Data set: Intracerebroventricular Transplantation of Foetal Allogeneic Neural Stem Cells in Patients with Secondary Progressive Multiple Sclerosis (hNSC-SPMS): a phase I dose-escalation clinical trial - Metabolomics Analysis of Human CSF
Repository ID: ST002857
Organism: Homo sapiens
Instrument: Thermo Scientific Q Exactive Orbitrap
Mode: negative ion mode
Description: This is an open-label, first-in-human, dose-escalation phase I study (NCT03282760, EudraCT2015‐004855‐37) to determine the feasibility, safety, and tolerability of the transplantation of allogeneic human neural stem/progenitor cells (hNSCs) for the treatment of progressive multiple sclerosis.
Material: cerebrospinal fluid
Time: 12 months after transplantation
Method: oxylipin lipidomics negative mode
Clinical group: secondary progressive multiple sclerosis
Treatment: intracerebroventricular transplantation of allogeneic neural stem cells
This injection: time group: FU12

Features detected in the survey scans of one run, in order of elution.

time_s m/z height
145 292.0155 2.6e4
145 344.9608 2.4e4
145 552.1490 2.4e4
145 339.9556 2.3e4
145 411.9495 2.2e4
145 355.0287 2.2e4
145 507.9598 2.1e4
146 145.9298 5.2e4
146 222.6842 4.7e4
146 331.0709 3.8e4
146 330.9356 2.4e4
146 292.9954 2.2e4
146 493.0697 2.1e4
146 300.0256 1.4e5
146 301.0234 9.1e4
146 353.0138 3.1e4
146 367.0141 2.6e4
146 185.1177 1.1e5
147 270.0788 1.4e5
147 242.9435 6.6e4
147 236.0962 6.3e4
147 327.9743 4.3e4
147 289.1660 4.9e4
148 224.0321 7.4e4
148 381.2034 5.1e4
149 301.0060 1.6e5
149 118.9257 5.9e4
149 302.0055 3.4e4
149 285.0898 2.8e4
149 282.9950 2.4e4
149 303.0030 2.1e4
149 235.9260 8.3e4
149 375.0249 2.5e4
150 159.1018 8.0e4
150 296.1483 2.5e4
150 187.1334 5.8e4
151 401.0881 2.2e4
151 339.9196 2.8e4
151 300.0256 1.1e5
151 301.0235 7.9e4
151 353.0140 3.0e4
152 257.1759 3.5e4
153 235.9444 7.8e4
153 118.9256 5.6e4
153 253.9551 4.8e4
154 127.0388 3.2e4
154 409.2233 3.6e4
154 118.9256 5.3e4
154 237.0439 3.6e4
155 359.1505 2.4e4
156 287.1504 6.9e4
156 417.2134 5.2e4
156 226.9971 3.4e4
156 178.9483 2.3e4
156 309.1023 2.1e4
156 206.9723 3.8e4
156 156.9984 3.7e4
156 178.9771 1.0e5
156 487.2552 5.1e4
156 152.0344 2.5e4
157 148.9488 2.2e4
158 367.1588 3.6e4
158 194.0931 2.4e4
158 193.0900 8.1e4
158 118.9256 5.4e4
158 205.9880 2.2e4
158 271.1555 5.7e4
159 243.0358 1.5e5
159 168.9986 9.6e4
159 151.9875 5.6e4
159 277.0159 4.5e4
159 288.0440 3.5e4
159 152.9846 3.4e4
159 385.9619 3.2e4
159 411.2391 3.2e4
159 152.9672 3.0e4
159 343.9620 2.8e4
159 365.9038 2.4e4
159 485.9781 2.3e4
159 375.9329 2.2e4
159 297.1475 3.2e5
159 287.0447 2.8e5
159 242.0379 2.1e5
159 211.0460 1.8e5
159 289.0414 2.8e4
159 365.1347 2.5e4
159 213.0253 2.3e4
161 118.9256 5.1e4
161 241.1445 4.5e4
162 243.0696 1.0e5
162 355.1766 2.4e4
163 237.1107 2.5e4
163 339.1816 2.2e4
164 215.1286 1.7e5
164 127.0388 2.8e4
164 181.8968 2.5e4
165 303.1816 5.7e4
165 118.9256 5.3e4
165 249.9782 2.2e5
165 303.9890 1.4e5
165 431.2289 1.3e5
165 160.8919 6.5e4
165 116.9198 4.6e4
166 118.9256 5.2e4
166 245.0832 3.8e4
166 170.8325 2.7e4
166 453.2112 2.7e4
166 257.9137 2.3e4
167 166.0499 2.5e4
168 310.1639 2.7e5
168 264.1583 9.2e4
168 300.1350 7.2e4
168 225.1494 5.3e4
168 354.1903 3.0e4
168 378.1511 2.3e4
168 302.1322 2.2e4
169 237.0439 3.6e4
169 432.2325 2.7e4
169 226.9868 7.2e4
170 201.1491 3.0e4
171 300.0258 1.8e5
171 301.0234 1.2e5
171 225.0074 1.2e5
171 345.0322 5.8e4
171 353.0140 5.1e4
171 239.9031 3.6e4
171 355.0107 2.2e4
171 367.0141 5.1e4
172 118.9257 5.1e4
173 251.0961 4.0e4
173 301.1660 3.9e4
175 114.9350 2.4e4
176 127.0388 2.5e4
176 115.9195 3.1e5
176 179.0707 3.0e4
177 164.8947 4.0e4
177 255.0663 2.4e4
178 269.1510 2.2e4
179 333.0959 2.1e4
179 289.0697 1.4e5
179 273.1711 5.9e4
179 279.0406 3.5e4
179 572.1125 2.6e4
179 127.0384 2.4e4
180 118.9256 4.7e4
180 177.0914 4.4e4
180 175.9588 3.1e4
180 304.0399 3.4e4
181 304.9647 2.1e4
181 165.0913 3.0e4
181 377.0041 2.3e4
181 303.0028 8.0e4
182 302.0052 9.2e4
182 347.0115 5.5e4
182 282.9953 5.0e4
182 281.1371 3.4e4
182 127.0389 2.8e4
182 130.9826 3.8e4
182 299.1866 3.0e4
182 239.9493 2.8e4
182 255.1604 2.4e4
183 211.1336 2.7e4
183 256.2364 2.3e4
183 118.9257 5.0e4
184 317.1972 8.0e4
185 375.0249 2.1e5
185 357.0142 1.0e5
185 229.1444 1.5e5
186 251.1266 2.4e4
186 315.0582 2.1e5
186 403.9462 1.1e5
186 351.0348 9.3e4
186 291.0162 8.1e4
186 413.9750 5.8e4
186 300.0436 4.4e4
186 385.0216 4.1e4
186 221.9830 2.8e4
186 301.0407 2.1e4
186 295.1554 6.4e4
186 261.0673 5.0e4
186 353.0316 4.5e4
186 316.0572 4.0e4
186 317.0546 3.6e4
186 365.0347 2.1e4
187 239.0922 3.3e4
188 249.1133 5.0e4
188 359.2555 3.2e4
189 256.1920 4.4e4
189 221.1181 1.2e5
189 289.1060 3.5e4
192 195.1386 2.4e4
193 315.1815 2.4e5
193 337.1637 4.0e4
193 215.1649 6.2e4
193 209.1543 1.4e5
193 253.1446 7.7e4
194 271.1917 2.3e4
195 327.1817 2.4e4
196 299.0268 3.1e5
196 118.9256 6.3e4
196 300.0257 5.6e4
196 301.0237 4.6e4
196 193.0864 1.0e5
196 255.0546 5.3e4
196 427.0326 3.7e4
196 359.0027 2.9e4
196 405.0275 2.7e4
197 300.0428 2.5e5
197 403.9460 2.0e5
197 316.0572 1.9e5
197 413.9749 1.3e5
197 301.0407 1.2e5
197 269.2125 1.1e5
197 434.9913 9.8e4
197 684.0358 6.7e4
197 371.0663 6.6e4
197 371.9753 6.5e4
197 292.0158 6.5e4
197 359.0215 5.6e4
197 453.0126 5.0e4
197 255.1966 4.7e4
197 405.0893 4.6e4
197 293.0130 4.4e4
197 399.0103 4.0e4
197 559.9968 3.6e4
197 409.9318 2.9e4
197 383.0332 2.6e4
197 226.0286 2.6e4
197 359.0846 2.3e4
197 160.9730 2.3e4
197 438.9655 2.2e4
197 280.9883 2.1e4
197 385.0239 2.4e5
197 320.0328 2.2e5
197 287.0446 1.5e5
197 357.0150 1.2e5
197 686.0126 1.2e5
197 227.1651 1.1e5
197 301.0057 1.1e5
197 272.9926 1.1e5
197 227.9859 1.0e5
197 527.0207 9.7e4
197 419.9605 8.7e4
197 321.0301 8.6e4
197 421.0846 8.2e4
197 454.9814 8.0e4
197 461.9599 7.9e4
197 245.9966 6.8e4
197 228.9834 6.6e4
197 370.9775 6.4e4
197 400.9893 6.0e4
197 420.9585 5.4e4
197 372.9733 5.0e4
197 397.0034 4.7e4
197 364.9315 4.6e4
197 431.0309 4.5e4
197 215.0044 4.1e4
197 507.0312 4.1e4
197 246.9943 4.1e4
197 282.9951 4.0e4
197 446.0853 3.9e4
197 405.0531 3.6e4
197 416.9622 3.5e4
197 436.9703 3.4e4
197 500.0906 3.4e4
197 393.0534 3.3e4
197 316.4450 3.2e4
197 377.0045 2.9e4
197 408.9331 2.8e4
197 355.0290 2.8e4
197 487.9481 2.7e4
197 567.0887 2.5e4
197 316.0753 2.5e4
197 435.1001 2.5e4
197 410.9303 2.4e4
197 110.0234 2.3e4
197 213.0769 2.2e4
197 375.0247 1.5e5
197 418.9622 9.9e4
197 208.9753 9.2e4
197 154.9463 7.2e4
197 159.9748 7.0e4
197 561.9756 5.4e4
197 385.0117 4.6e4
197 368.9772 3.6e4
197 283.2646 3.5e4
197 297.5811 3.4e4
197 210.9551 3.2e4
197 317.6260 3.1e4
197 468.9765 2.6e4
198 156.9801 3.5e4
198 486.9498 2.3e4
198 173.0298 2.2e4
198 261.0986 3.4e4
198 421.2445 2.7e4
199 241.1809 4.6e4
199 204.9400 2.5e4
199 176.9615 2.2e4
200 297.2438 3.3e4
200 285.2072 3.0e4
200 177.0913 3.0e4
200 374.2451 3.7e4
200 420.2508 2.5e4
201 329.2336 1.9e5
203 373.9532 2.2e5
203 485.9965 9.6e4
203 307.0348 3.1e5
203 484.9994 3.0e5
203 284.0851 2.8e5
203 600.0259 2.1e5
203 118.9608 9.4e4
203 173.1175 9.1e4
203 150.9875 8.9e4
204 243.0353 2.7e5
204 381.9664 2.2e5
204 221.0482 2.2e5
204 357.0137 2.1e5
204 351.0344 2.1e5
204 192.9803 2.0e5
204 151.0051 1.7e5
204 375.0241 1.6e5
204 225.7568 1.5e5
204 171.0265 1.2e5
204 729.1790 9.8e4
204 150.0077 2.7e5
204 411.2386 2.2e5
204 530.0428 1.6e5
204 241.4473 1.3e5
204 384.9498 1.2e5
204 657.1585 1.1e5
204 114.9327 1.1e5
204 433.9642 8.4e4
204 158.9776 1.3e5
204 307.0470 1.3e5
204 203.0596 1.3e5
204 146.9223 1.0e5
204 162.8926 9.9e4
205 581.1408 3.0e5
205 463.2340 1.8e5
205 510.1194 1.8e5
205 327.0337 9.4e4
205 126.0548 8.8e4
205 223.6771 2.9e5
205 224.6712 1.7e5
205 239.6700 1.2e5
205 342.9823 1.1e5
205 143.0702 1.1e5
205 134.0348 5.4e4
205 102.9554 4.5e4
206 655.1599 2.1e5
206 218.9822 2.1e5
206 600.0260 1.2e5
206 498.0935 7.1e4
206 423.9352 5.6e4
206 363.9248 6.7e4
206 165.0183 5.3e4
206 150.0661 9.5e4
206 328.9560 8.4e4
206 134.8935 7.1e4
206 355.9870 6.4e4
206 365.9216 4.3e4
206 171.0655 4.0e4
206 132.0555 3.5e4
206 125.0344 3.4e4
207 179.1068 2.5e5
207 730.1790 5.7e4
207 123.9007 5.1e4
207 304.9141 4.0e4
207 193.0977 3.3e4
207 144.0655 3.3e4
207 656.1606 1.3e5
207 499.0900 1.1e5
207 384.9826 1.0e5
207 375.9500 9.3e4
207 583.1385 8.7e4
207 242.9426 8.0e4
207 201.0377 7.5e4
207 743.1399 3.9e4
207 159.8929 7.6e4
207 571.1115 6.5e4
207 385.9789 5.0e4
207 183.0767 3.1e4
208 265.1425 6.4e4
208 159.0652 5.5e4
208 157.0971 4.5e4
208 161.8931 4.2e4
208 134.0460 3.7e4
208 184.0971 2.7e4
208 645.1307 2.6e4
208 190.0105 2.5e4
208 137.0709 7.1e4
208 143.0451 6.9e4
208 331.9540 3.8e4
208 167.0817 3.7e4
208 217.1117 3.5e4
208 447.0824 3.2e4
208 156.9982 3.1e4
208 299.1861 3.1e4
208 647.1285 3.0e4
208 136.0393 2.4e4
